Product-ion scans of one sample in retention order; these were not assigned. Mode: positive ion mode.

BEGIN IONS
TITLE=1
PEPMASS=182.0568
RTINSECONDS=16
88.9559 8
140.9413 10
141.9549 20
143.0291 10
148.0175 9
153.0396 9
159.9678 23
160.9717 6
177.9769 7
182.0567 100
END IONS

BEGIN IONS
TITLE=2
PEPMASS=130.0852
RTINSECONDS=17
84.0420 10
84.0792 36
88.9488 3
130.0842 100
END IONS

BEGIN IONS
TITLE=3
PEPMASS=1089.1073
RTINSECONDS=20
134.0743 3
135.0666 7
150.0889 100
151.0929 14
168.1024 47
355.9271 3
425.8854 3
921.9915 5
END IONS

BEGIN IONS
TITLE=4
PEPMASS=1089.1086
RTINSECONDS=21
135.0639 5
150.0899 100
151.0928 12
152.0974 3
166.0839 4
168.0993 36
169.1033 10
170.1110 4
586.9682 4
876.2162 4
END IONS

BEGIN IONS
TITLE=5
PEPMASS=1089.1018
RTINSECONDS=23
135.0682 9
136.0685 5
150.0893 100
151.0910 16
168.0411 6
168.1024 75
231.0635 5
337.7671 5
414.9536 6
677.3970 6
END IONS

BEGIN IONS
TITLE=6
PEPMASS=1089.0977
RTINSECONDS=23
133.0728 6
150.0910 100
151.0874 12
168.1018 42
169.1080 9
232.0784 7
452.9703 6
668.8202 6
896.7856 9
943.9819 6
END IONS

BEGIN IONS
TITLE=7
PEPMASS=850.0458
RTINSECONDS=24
125.0301 8
173.9806 7
175.9837 9
299.9760 8
412.9262 10
598.2446 8
695.9780 12
808.0009 100
808.9863 10
809.9905 10
END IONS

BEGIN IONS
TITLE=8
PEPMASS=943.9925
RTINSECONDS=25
266.1819 8
339.8748 10
349.0201 11
362.8177 8
490.7749 10
615.5333 18
655.6104 8
693.7068 10
755.8017 10
943.9914 100
END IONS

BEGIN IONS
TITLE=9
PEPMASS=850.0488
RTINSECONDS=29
210.9143 11
411.9306 10
522.1160 14
535.1717 12
583.9577 11
675.9683 14
678.0158 12
688.8413 13
808.0026 100
809.0068 19
END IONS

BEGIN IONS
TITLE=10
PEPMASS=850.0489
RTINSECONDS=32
151.0065 11
184.9528 14
243.9416 12
317.9386 12
432.9542 14
477.0305 11
675.9897 15
807.9965 100
809.0049 20
850.0415 34
END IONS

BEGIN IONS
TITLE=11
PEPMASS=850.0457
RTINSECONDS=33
148.9633 8
236.9547 16
242.9307 7
300.9795 8
526.9878 10
563.9745 10
683.7781 9
808.0003 100
808.9954 17
850.0406 20
END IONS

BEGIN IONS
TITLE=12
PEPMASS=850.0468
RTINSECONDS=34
228.9085 13
237.9480 7
272.9048 7
411.9319 5
543.9608 10
598.7286 6
675.9595 8
808.0001 100
808.9911 15
850.0433 8
END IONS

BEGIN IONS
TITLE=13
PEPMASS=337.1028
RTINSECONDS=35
84.0449 10
121.0260 13
143.0002 10
202.0211 10
209.8914 12
248.9348 9
299.0759 12
320.2166 11
331.2116 11
337.1059 100
END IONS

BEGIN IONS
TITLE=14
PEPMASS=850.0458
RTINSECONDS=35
247.9254 12
320.9135 12
365.9204 16
608.9708 16
675.9738 32
676.9912 12
721.2986 15
723.7711 14
808.0010 100
809.0092 31
END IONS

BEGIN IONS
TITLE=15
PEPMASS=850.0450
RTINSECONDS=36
245.9289 11
359.9448 16
385.9226 11
543.9398 14
675.9521 13
676.8660 13
808.0054 100
808.9922 15
809.9957 13
850.0442 21
END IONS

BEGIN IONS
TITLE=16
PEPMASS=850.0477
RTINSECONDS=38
115.0063 11
344.9229 11
523.9456 11
583.9736 8
645.7178 11
676.0056 15
695.9877 11
807.2677 9
807.9996 100
809.0154 10
END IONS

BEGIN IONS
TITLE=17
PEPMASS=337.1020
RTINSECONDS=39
115.9936 11
145.0972 12
189.0460 9
207.0004 7
243.0530 5
291.9803 9
293.8928 5
306.8756 9
326.0159 6
337.1040 100
END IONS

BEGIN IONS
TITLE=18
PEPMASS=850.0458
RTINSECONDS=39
229.9157 8
243.9443 13
247.9280 13
298.9665 9
429.9586 12
486.7827 9
610.1097 9
657.9775 11
675.9761 21
808.0012 100
END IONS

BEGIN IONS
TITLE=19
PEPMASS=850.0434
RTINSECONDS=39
212.9292 8
245.9361 26
459.9855 10
545.7586 9
563.9608 19
600.6528 11
807.9933 100
809.0003 23
810.0162 13
850.0382 19
END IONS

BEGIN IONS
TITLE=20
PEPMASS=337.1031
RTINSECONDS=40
191.0524 9
240.8311 9
242.9933 10
256.9082 9
283.0175 14
311.8907 11
321.2431 11
321.9352 11
333.2648 10
337.1028 100
END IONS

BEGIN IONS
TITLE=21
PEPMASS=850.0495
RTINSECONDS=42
127.0341 7
190.9590 8
245.9345 19
247.9344 6
317.9351 7
367.9955 8
563.9702 6
807.9993 100
809.0086 14
850.0520 33
END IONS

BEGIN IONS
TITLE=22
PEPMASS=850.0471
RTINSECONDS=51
227.9283 12
237.9604 13
246.9248 19
247.9315 11
391.9140 14
429.9615 11
474.9135 15
808.0010 100
809.0011 23
850.0409 23
END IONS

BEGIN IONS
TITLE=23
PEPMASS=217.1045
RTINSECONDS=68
84.9497 9
105.0298 8
123.0412 8
153.0077 9
153.0422 10
172.9505 7
173.9895 8
187.1611 8
198.9850 11
217.1044 100
END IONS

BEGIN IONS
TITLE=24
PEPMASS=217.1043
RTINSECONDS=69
105.0327 100
106.0330 56
127.0387 72
143.9997 62
150.9828 72
156.9764 69
174.0262 95
176.9987 67
185.9771 95
212.9733 79
END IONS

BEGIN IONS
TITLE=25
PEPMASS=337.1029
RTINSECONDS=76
84.0795 13
177.0047 11
177.1126 10
228.9302 8
274.0827 9
286.0666 9
290.1442 8
294.0385 13
310.8763 13
337.1059 100
END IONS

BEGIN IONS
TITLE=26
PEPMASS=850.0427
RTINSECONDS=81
216.9636 17
243.9449 14
248.9185 11
299.9290 13
381.3645 14
509.4141 13
570.9007 12
679.5898 13
691.4995 17
807.9959 100
END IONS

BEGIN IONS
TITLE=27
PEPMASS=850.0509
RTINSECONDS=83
166.9525 13
245.9352 16
287.9837 11
360.9296 11
436.9445 12
675.9874 12
693.9736 10
756.2319 16
807.9974 100
850.0463 17
END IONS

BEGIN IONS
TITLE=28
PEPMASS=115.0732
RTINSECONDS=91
90.9440 20
97.0626 24
97.8606 5
102.9446 10
108.9590 8
115.0736 100
END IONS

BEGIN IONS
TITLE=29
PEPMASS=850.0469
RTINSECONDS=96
177.0520 24
359.9280 16
368.9663 14
431.9562 15
456.9397 14
556.9738 13
563.9623 19
707.0102 14
807.9999 100
809.0182 20
END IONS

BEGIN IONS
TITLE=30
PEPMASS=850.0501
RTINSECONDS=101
153.9869 14
227.9216 13
334.0432 17
337.0537 18
346.9651 12
675.9790 13
693.7237 19
807.9981 100
808.9911 21
850.0392 47
END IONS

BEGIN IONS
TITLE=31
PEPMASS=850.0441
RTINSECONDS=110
113.0053 14
245.9333 18
461.9995 13
583.9801 12
652.1237 13
675.9863 14
757.3116 14
807.9968 100
809.0176 23
850.0365 30
END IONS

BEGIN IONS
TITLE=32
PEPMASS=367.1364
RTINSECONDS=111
126.9965 21
143.0917 14
177.0529 13
235.0313 16
263.1221 32
304.9804 16
308.0799 17
318.8668 17
365.1325 14
367.1340 100
END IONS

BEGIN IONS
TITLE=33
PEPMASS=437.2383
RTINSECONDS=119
124.9905 10
283.0887 8
313.0760 5
346.2286 10
403.9085 6
437.2397 100
END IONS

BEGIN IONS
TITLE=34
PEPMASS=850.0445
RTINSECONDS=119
173.9929 9
179.0343 8
245.9302 14
359.9448 12
449.3978 12
549.2950 12
590.9882 11
808.0002 100
808.9891 10
850.0368 21
END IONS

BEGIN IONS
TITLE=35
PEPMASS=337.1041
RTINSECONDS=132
177.0285 8
177.0526 18
238.9397 8
247.1054 10
256.9832 8
265.9049 11
274.1465 10
284.9416 9
295.2338 8
337.1052 100
END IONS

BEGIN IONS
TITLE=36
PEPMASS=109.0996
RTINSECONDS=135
77.9963 8
87.0033 19
96.0075 27
105.0689 6
106.0347 6
109.1013 100
END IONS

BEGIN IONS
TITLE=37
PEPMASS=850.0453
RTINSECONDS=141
265.9526 14
281.0529 12
319.9370 13
497.2616 13
655.9875 12
659.3783 12
807.9949 100
808.9932 16
836.8995 13
850.0450 37
END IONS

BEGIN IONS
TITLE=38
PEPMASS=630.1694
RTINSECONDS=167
177.0544 45
303.0849 100
331.0984 26
359.0399 28
377.0575 19
465.1383 22
476.1115 66
477.1234 20
483.1048 22
630.1678 53
END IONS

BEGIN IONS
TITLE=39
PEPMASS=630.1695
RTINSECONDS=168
153.0185 29
301.0694 60
302.0760 31
303.0881 100
359.0440 52
375.0425 47
405.1216 30
449.1349 30
450.1471 28
463.1237 42
END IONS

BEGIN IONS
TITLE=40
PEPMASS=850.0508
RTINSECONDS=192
149.9696 10
227.9225 10
246.9158 11
250.9037 9
285.8699 10
461.1707 10
462.9375 10
808.0016 100
809.0306 28
850.0450 22
END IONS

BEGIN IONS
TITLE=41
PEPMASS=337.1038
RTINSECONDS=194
99.9825 11
105.0296 15
182.0415 23
215.9821 14
221.9275 12
242.0442 11
291.9807 12
334.1052 10
335.2466 11
337.1074 100
END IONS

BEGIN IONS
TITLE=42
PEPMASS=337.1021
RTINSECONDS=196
134.1340 12
160.9857 11
192.1323 21
209.0045 9
235.0509 10
261.9713 12
262.7635 12
286.9526 9
313.9308 9
337.1049 100
END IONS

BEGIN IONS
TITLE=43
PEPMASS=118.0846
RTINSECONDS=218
88.0727 5
96.5137 11
118.0848 100
END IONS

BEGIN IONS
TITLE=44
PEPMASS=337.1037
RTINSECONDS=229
170.9018 10
244.9543 14
292.0860 10
293.9488 11
294.9113 14
295.0194 11
326.8666 11
329.0157 14
335.1015 14
337.1056 100
END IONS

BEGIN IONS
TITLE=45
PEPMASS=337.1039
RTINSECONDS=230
175.0446 7
239.0871 10
245.0211 9
265.0869 8
266.9636 9
316.1411 10
317.0824 9
319.8992 8
327.9667 10
337.1025 100
END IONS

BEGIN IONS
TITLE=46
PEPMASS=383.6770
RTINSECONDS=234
91.0517 6
107.0427 7
127.0721 9
215.9390 6
325.0591 7
374.6777 9
375.1785 6
375.3568 6
375.6990 7
383.6732 100
END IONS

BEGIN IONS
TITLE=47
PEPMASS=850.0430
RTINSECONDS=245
132.9863 15
299.9453 20
442.9908 12
507.9250 12
675.9705 16
692.4933 15
807.9981 100
808.9701 14
809.0219 16
850.0482 19
END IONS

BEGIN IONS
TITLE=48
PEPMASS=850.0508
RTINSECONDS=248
175.9842 11
251.9205 11
382.1146 10
471.9616 11
591.7631 13
695.1868 11
808.0018 100
808.0651 15
809.0159 12
846.7938 10
END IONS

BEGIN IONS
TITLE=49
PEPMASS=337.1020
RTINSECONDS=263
162.9837 9
180.0364 8
227.0584 11
235.0057 11
272.9267 8
277.0157 11
279.9875 10
293.9619 11
304.9213 9
337.1041 100
END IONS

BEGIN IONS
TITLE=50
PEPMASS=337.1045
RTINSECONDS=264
146.0032 14
183.0208 11
189.0465 9
201.0440 14
232.9241 10
295.1408 13
301.9553 11
315.0493 9
330.9193 17
337.1003 100
END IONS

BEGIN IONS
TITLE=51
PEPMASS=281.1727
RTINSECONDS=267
97.9806 14
147.0440 21
158.0043 13
164.9774 15
171.1149 12
172.9607 12
207.1384 19
240.9243 15
247.0001 15
281.1700 100
END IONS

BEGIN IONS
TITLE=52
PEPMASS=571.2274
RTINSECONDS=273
116.0599 8
117.0676 41
147.0522 14
159.1154 77
177.1193 11
189.0363 8
305.1478 9
323.1740 56
395.8960 10
571.2239 100
END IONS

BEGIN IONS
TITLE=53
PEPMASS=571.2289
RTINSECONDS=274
117.0678 5
129.0688 3
147.0531 2
159.1167 25
177.1219 5
231.0500 2
305.1645 6
323.1768 20
324.1786 5
571.2258 100
END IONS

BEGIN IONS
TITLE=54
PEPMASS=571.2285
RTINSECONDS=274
117.0681 21
137.0635 7
159.1131 43
323.1745 21
324.1774 21
339.8223 6
395.6740 8
446.1306 7
482.9544 6
571.2314 100
END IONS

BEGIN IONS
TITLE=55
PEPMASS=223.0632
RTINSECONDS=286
111.0085 10
117.0344 18
141.9581 14
180.9853 11
200.9634 17
200.9934 12
207.0287 18
207.0533 20
209.0034 19
223.0625 100
END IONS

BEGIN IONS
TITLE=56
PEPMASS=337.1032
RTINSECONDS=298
99.9882 5
173.9973 5
202.1037 6
233.0295 7
245.7707 6
277.1165 6
293.2283 8
323.9168 6
331.9174 5
337.1017 100
END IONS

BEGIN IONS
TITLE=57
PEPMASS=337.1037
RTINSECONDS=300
107.0835 7
176.0253 8
177.0558 7
227.8712 6
272.9869 7
277.1371 6
304.1689 7
314.0549 8
331.2155 12
337.1065 100
END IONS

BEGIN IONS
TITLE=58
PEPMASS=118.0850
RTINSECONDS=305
81.4957 16
116.5104 11
118.0845 100
END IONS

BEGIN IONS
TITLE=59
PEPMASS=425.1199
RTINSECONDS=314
169.0989 6
230.9549 7
282.9627 8
293.9283 10
395.0702 26
396.0740 17
403.1378 9
410.0877 9
423.2544 9
425.1245 100
END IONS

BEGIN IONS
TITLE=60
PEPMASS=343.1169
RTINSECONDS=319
178.9978 18
256.9098 13
285.0747 23
299.0852 45
299.9152 15
313.0684 99
327.0542 14
327.0903 22
328.0921 21
343.1216 100
END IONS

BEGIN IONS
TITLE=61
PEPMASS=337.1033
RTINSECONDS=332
212.8770 8
235.9509 8
238.1384 9
263.9505 8
270.9017 15
272.9743 10
290.0175 10
293.1851 10
304.1821 8
337.1057 100
END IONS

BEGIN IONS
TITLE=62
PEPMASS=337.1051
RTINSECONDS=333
129.0152 10
134.0266 10
163.0726 9
179.0245 9
212.9954 13
217.0416 8
295.9384 10
309.8935 12
310.9278 10
337.1040 100
END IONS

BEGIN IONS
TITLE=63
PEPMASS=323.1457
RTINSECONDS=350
173.0029 8
216.8862 7
245.1027 6
248.9869 5
304.2263 5
318.9178 11
320.1874 5
323.1430 100
END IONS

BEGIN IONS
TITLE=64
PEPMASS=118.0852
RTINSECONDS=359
75.0246 9
89.0313 11
100.8785 5
118.0838 100
END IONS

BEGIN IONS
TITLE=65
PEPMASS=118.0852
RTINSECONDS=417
76.9316 7
94.9454 9
118.0836 100
END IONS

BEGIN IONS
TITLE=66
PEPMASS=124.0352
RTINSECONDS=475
99.9475 24
114.9665 19
124.0364 100
END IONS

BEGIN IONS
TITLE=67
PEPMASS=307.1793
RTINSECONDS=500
137.0006 12
146.1033 8
147.0535 9
161.1344 22
188.0063 21
212.8832 9
231.9029 9
247.1299 8
294.9412 12
307.1765 100
END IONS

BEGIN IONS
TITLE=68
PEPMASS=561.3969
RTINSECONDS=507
143.9730 6
253.0470 5
260.9373 5
469.1170 4
471.9171 4
501.7667 3
558.4478 6
561.3951 100
END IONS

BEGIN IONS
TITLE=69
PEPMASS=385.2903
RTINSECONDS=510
118.9868 8
170.9428 9
202.9339 6
219.9017 8
220.1358 5
270.8875 11
316.8359 6
360.2450 8
383.2650 16
385.2948 100
END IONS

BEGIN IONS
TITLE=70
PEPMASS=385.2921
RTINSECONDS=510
144.0897 7
165.0877 6
225.1509 5
251.0514 7
317.8821 6
345.8880 5
363.2541 9
380.2077 8
383.2913 7
385.2937 100
END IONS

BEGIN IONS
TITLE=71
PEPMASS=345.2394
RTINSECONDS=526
163.0803 16
178.9705 9
289.9001 10
308.9026 8
336.2469 8
343.2298 9
345.2390 100
END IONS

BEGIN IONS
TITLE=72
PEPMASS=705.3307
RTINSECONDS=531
447.2163 6
448.2284 9
475.2144 16
535.2270 22
536.2577 8
547.1945 6
549.2388 11
601.5357 6
608.2627 100
609.2648 41
END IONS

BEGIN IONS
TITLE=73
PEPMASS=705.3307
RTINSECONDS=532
225.1499 15
474.1685 15
475.2085 44
476.2100 19
480.2585 17
535.2351 38
536.2333 15
608.2606 100
609.2319 22
609.2521 30
END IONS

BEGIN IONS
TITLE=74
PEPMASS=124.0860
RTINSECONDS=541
82.9252 11
124.0849 100
END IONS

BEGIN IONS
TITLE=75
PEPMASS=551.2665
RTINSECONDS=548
402.9682 4
405.1681 4
463.2149 4
479.2358 4
523.2462 4
528.0019 11
533.2568 5
537.9926 4
549.2477 8
551.2660 100
END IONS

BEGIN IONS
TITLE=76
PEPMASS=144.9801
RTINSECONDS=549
84.9551 8
121.9648 100
123.9620 9
125.9840 5
131.9606 20
144.9811 47
END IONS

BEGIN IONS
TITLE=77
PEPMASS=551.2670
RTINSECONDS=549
433.2436 4
435.2288 5
450.2391 4
460.2264 4
523.2618 4
527.9917 9
533.2535 11
534.2567 5
549.2597 6
551.2669 100
END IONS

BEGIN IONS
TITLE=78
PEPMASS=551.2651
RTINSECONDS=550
158.0938 12
210.1028 11
437.2224 11
463.2088 11
493.2823 10
526.9926 11
533.2595 14
534.2561 13
549.2600 23
551.2596 100
END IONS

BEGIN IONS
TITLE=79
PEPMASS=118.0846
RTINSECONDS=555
76.9326 7
85.0052 10
100.0363 11
118.0855 100
END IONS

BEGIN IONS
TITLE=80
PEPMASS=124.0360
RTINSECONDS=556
82.9274 26
97.9971 27
124.0360 100
END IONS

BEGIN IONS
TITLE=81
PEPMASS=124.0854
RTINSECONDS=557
103.4989 10
124.0849 100
END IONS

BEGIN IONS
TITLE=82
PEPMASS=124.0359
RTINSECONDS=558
109.9436 36
124.0333 100
END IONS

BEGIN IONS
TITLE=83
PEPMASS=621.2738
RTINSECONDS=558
298.1531 14
404.2199 13
433.1990 28
446.2117 17
500.2147 13
519.2380 24
539.9908 22
549.2580 25
593.3046 27
621.2692 100
END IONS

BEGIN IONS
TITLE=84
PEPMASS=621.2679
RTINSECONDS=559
430.1732 6
431.1986 7
446.2061 4
461.1872 5
475.2681 5
475.8656 5
519.2397 7
549.2617 5
593.2742 9
621.2710 100
END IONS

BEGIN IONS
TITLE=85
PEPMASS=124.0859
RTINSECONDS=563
82.9238 9
83.0610 13
107.0606 8
118.9536 11
124.0838 100
END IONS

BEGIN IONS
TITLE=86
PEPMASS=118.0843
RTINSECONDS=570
94.9399 15
98.9738 8
118.0845 100
END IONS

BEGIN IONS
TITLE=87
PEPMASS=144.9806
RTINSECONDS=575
84.9588 11
103.9685 11
121.9650 100
122.9783 13
123.9641 17
131.9601 74
133.9576 16
144.9793 51
END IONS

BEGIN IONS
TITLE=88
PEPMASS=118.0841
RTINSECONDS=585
94.9261 12
118.0871 100
END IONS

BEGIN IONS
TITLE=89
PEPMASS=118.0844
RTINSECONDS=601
94.9414 5
97.0134 10
118.0855 100
END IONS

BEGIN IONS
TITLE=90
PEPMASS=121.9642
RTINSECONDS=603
80.9293 7
98.0180 16
108.9450 5
121.9643 100
END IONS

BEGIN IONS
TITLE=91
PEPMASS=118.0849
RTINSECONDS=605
76.9307 10
80.9295 10
94.9054 9
94.9426 10
104.9353 9
118.0863 100
END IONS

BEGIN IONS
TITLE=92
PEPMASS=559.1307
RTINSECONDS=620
125.9519 4
141.0503 4
189.9582 4
209.0071 4
211.8817 4
224.0649 7
373.0981 6
528.2051 4
544.2496 5
559.1322 100
END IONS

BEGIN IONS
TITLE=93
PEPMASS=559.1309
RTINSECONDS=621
197.0767 3
223.0506 6
225.0380 3
372.1000 4
373.0920 6
374.1024 4
382.8242 4
445.8593 4
527.2241 4
559.1279 100
END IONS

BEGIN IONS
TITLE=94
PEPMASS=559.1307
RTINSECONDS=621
165.9480 4
227.0386 5
229.0108 6
273.9210 5
300.0820 4
498.9802 5
499.3077 5
549.5092 5
553.0037 5
559.1288 100
END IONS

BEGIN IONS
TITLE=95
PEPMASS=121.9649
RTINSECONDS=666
103.9365 8
121.9647 100
END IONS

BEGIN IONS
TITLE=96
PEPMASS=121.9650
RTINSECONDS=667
80.9267 8
103.9507 10
116.9854 8
121.9642 100
END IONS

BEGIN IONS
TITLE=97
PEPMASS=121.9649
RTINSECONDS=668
121.9632 100
122.0657 18
END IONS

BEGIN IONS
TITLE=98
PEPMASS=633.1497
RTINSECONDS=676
90.9775 3
169.0510 3
225.0675 3
286.0048 3
299.0790 3
357.0597 4
373.1031 6
374.1039 3
631.4396 3
633.1520 100
END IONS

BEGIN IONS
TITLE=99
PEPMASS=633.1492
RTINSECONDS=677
293.9188 2
298.0770 2
331.1372 2
353.2747 2
372.0903 3
373.1030 5
452.1045 2
549.8580 2
631.4329 4
633.1488 100
END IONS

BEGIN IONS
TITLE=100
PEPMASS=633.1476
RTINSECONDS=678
183.8833 10
301.1374 6
371.1021 9
371.7819 6
372.0876 8
385.7460 6
459.2802 7
613.9374 8
616.7282 8
633.1509 100
END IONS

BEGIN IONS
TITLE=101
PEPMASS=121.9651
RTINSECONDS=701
114.9804 5
116.9805 5
121.9643 100
END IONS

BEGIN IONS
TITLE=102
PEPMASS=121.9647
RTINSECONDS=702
80.9398 4
121.9648 100
END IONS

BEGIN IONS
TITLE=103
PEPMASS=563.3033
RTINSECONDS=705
317.7908 11
405.2221 11
406.8908 13
419.2213 31
421.2291 13
432.1937 15
433.2010 21
508.2784 16
509.2706 10
563.3019 100
END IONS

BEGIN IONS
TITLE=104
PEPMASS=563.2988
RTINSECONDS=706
282.2699 9
419.2221 16
420.2230 7
447.2222 13
448.2148 7
463.2427 8
507.2766 11
535.2793 8
560.3855 6
563.3026 100
END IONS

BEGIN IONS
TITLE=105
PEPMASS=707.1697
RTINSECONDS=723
184.8873 4
195.1451 2
223.0627 2
225.0518 3
297.0918 2
299.0594 4
342.7753 3
371.0917 2
705.4549 3
707.1666 100
END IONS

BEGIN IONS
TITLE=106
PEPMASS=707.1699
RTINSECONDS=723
223.0663 5
225.0519 3
285.0104 3
299.0590 2
355.0627 4
371.0990 4
372.1001 3
374.0925 3
448.1313 3
707.1707 100
END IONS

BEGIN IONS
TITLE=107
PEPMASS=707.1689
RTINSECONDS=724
147.0464 7
163.1101 5
167.0638 6
226.0581 6
258.9554 5
284.8097 5
299.0684 5
472.7483 5
689.0693 6
707.1706 100
END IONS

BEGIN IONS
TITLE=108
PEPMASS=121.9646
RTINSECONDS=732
106.0624 6
121.9650 100
END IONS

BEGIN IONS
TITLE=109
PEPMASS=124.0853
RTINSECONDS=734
83.0600 2
96.0434 1
107.0691 1
115.9622 2
124.0855 100
END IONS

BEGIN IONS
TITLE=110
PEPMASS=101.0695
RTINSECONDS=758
94.9412 5
98.5089 9
101.0701 100
END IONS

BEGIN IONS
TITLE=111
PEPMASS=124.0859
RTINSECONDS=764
123.0893 6
123.9636 19
124.0362 10
124.0858 100
END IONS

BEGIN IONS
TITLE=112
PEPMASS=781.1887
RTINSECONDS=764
225.0347 5
356.0654 5
358.0596 5
371.0991 15
372.1255 5
373.1015 7
431.1033 6
693.9880 5
694.0176 6
781.1898 100
END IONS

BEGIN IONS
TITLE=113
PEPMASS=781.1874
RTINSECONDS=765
225.0422 5
285.0096 5
286.0114 5
299.0609 13
300.0614 7
356.0680 7
371.0956 7
373.1062 4
693.9839 5
781.1897 100
END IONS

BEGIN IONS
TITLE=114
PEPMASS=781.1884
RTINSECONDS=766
167.0850 11
211.0984 12
229.0018 12
299.0579 12
300.0623 11
355.0793 15
371.1036 19
693.9916 16
779.4977 25
781.1815 100
END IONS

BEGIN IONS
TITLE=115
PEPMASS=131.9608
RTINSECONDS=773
121.9645 100
131.9605 12
END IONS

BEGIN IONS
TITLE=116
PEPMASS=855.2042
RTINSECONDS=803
223.0621 14
286.0153 9
299.0622 11
300.0566 13
355.0734 18
359.0290 9
371.0978 20
372.1077 26
445.1253 14
855.2080 100
END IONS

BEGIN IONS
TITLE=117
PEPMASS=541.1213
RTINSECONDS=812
168.0536 19
177.1209 11
266.9955 9
269.9412 9
283.0549 11
283.3006 9
301.0558 20
361.0381 11
521.1395 15
541.1213 100
END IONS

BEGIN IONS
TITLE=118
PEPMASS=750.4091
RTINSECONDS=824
331.1547 14
335.0583 10
489.1591 9
639.2961 9
693.3398 16
696.3589 14
709.3818 100
710.3799 46
711.3821 91
712.3818 37
END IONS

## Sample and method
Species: Citrus sinensis
MS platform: maXis 4G
Extract: ethanol
Material: leaf
Strain: Valencia orange
Data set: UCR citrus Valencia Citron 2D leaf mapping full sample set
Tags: citrus, HLB, greening, leaf, orange, citron
